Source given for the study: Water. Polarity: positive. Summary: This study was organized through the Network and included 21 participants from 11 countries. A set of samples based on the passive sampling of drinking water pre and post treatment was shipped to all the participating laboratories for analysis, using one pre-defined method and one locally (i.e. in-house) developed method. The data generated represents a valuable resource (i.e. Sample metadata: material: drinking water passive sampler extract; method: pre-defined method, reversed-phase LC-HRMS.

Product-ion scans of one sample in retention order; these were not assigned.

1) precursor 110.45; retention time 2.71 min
vs (50-100%) at m/z 58.065.
s (15-50%) at m/z 59.072.
m (4-15%) at m/z 56.048; 71.048; 65.038; 84.042.
w (0-4%) at m/z 65.036; 70.065; 93.043; 55.052; 86.058; 93.046; 84.040.

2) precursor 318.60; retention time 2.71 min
vs (50-100%) at m/z 315.079.
s (15-50%) at m/z 315.087; 315.092; 315.064; 213.041; 316.077; 311.164; 316.087; 182.037.
m (4-15%) at m/z 316.094; 315.102; 257.072; 182.041; 271.055; 317.061; 182.044; 209.115; 251.042; 314.161; 137.077; 153.091; 185.126; 213.047; 213.051; 215.020; 229.097; 271.041; 271.048.

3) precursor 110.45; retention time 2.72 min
vs (50-100%) at m/z 58.064.
s (15-50%) at m/z 59.072.
m (4-15%) at m/z 56.048; 84.042; 65.038; 65.036; 71.047.
w (0-4%) at m/z 70.063; 93.043; 66.033; 55.053; 93.040; 86.058; 93.046; 77.037; 55.051; 55.018; 53.038.

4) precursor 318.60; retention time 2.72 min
vs (50-100%) at m/z 315.077.
s (15-50%) at m/z 213.043; 316.077; 271.043; 317.056; 182.037.
m (4-15%) at m/z 257.077; 313.136; 257.066; 111.039; 311.162; 317.048; 182.101; 189.095; 311.122; 312.151.

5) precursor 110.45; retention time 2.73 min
vs (50-100%) at m/z 58.064.
s (15-50%) at m/z 59.073; 59.071.
m (4-15%) at m/z 56.048.
w (0-4%) at m/z 65.037; 70.065; 93.044; 84.044; 55.053; 86.058; 71.048; 55.055; 65.039; 93.042; 85.073; 70.067.

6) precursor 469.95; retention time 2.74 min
vs (50-100%) at m/z 436.264; 436.273.
s (15-50%) at m/z 436.255; 218.103; 164.920; 436.246; 437.270; 446.156; 200.095; 438.169; 164.915; 444.145; 448.157; 460.178; 444.128; 437.276; 437.264; 447.153; 448.181; 436.164; 435.168; 449.135; 463.179; 436.155; 463.185; 449.150; 468.156; 443.190.

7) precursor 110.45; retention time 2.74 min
vs (50-100%) at m/z 58.064.
s (15-50%) at m/z 59.072.
m (4-15%) at m/z 56.048; 65.037.
w (0-4%) at m/z 55.053; 93.046; 56.046; 72.080; 93.042; 77.037; 85.073; 72.076; 70.065.

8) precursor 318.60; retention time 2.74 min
vs (50-100%) at m/z 315.082.
s (15-50%) at m/z 315.092; 316.084; 257.068; 271.046.
m (4-15%) at m/z 182.044; 317.063; 182.039; 98.057; 110.058; 213.039; 316.077; 316.102; 317.056; 317.058; 315.102; 169.055; 182.031; 182.048; 213.043; 213.045; 215.025; 246.085; 257.072; 257.075; 257.084; 311.105; 311.160.

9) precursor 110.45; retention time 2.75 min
vs (50-100%) at m/z 58.064.
s (15-50%) at m/z 59.072.
m (4-15%) at m/z 72.079; 65.037; 55.052.
w (0-4%) at m/z 93.042; 70.063; 85.074; 56.047; 77.036; 92.048; 93.044; 55.056; 68.050.

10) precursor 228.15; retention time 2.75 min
vs (50-100%) at m/z 226.128; 226.132; 93.067; 114.064; 208.121; 208.117; 79.052; 83.048; 91.052; 55.053; 111.041; 93.065; 190.121.
s (15-50%) at m/z 107.049; 91.055; 155.067; 77.038; 58.064; 156.075; 156.079; 138.064; 58.062; 77.041; 208.113; 155.070; 156.086; 165.054; 77.036.

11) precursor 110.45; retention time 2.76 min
vs (50-100%) at m/z 58.064.
s (15-50%) at m/z 59.072.
m (4-15%) at m/z 72.080; 55.053; 65.037.
w (0-4%) at m/z 93.043; 56.047; 56.052; 77.037; 93.046; 85.074; 79.055.

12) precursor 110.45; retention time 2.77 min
vs (50-100%) at m/z 58.064.
s (15-50%) at m/z 59.072.
m (4-15%) at m/z 55.053; 72.080; 65.038.
w (0-4%) at m/z 72.078; 93.043; 77.038; 56.048; 70.063; 77.036.
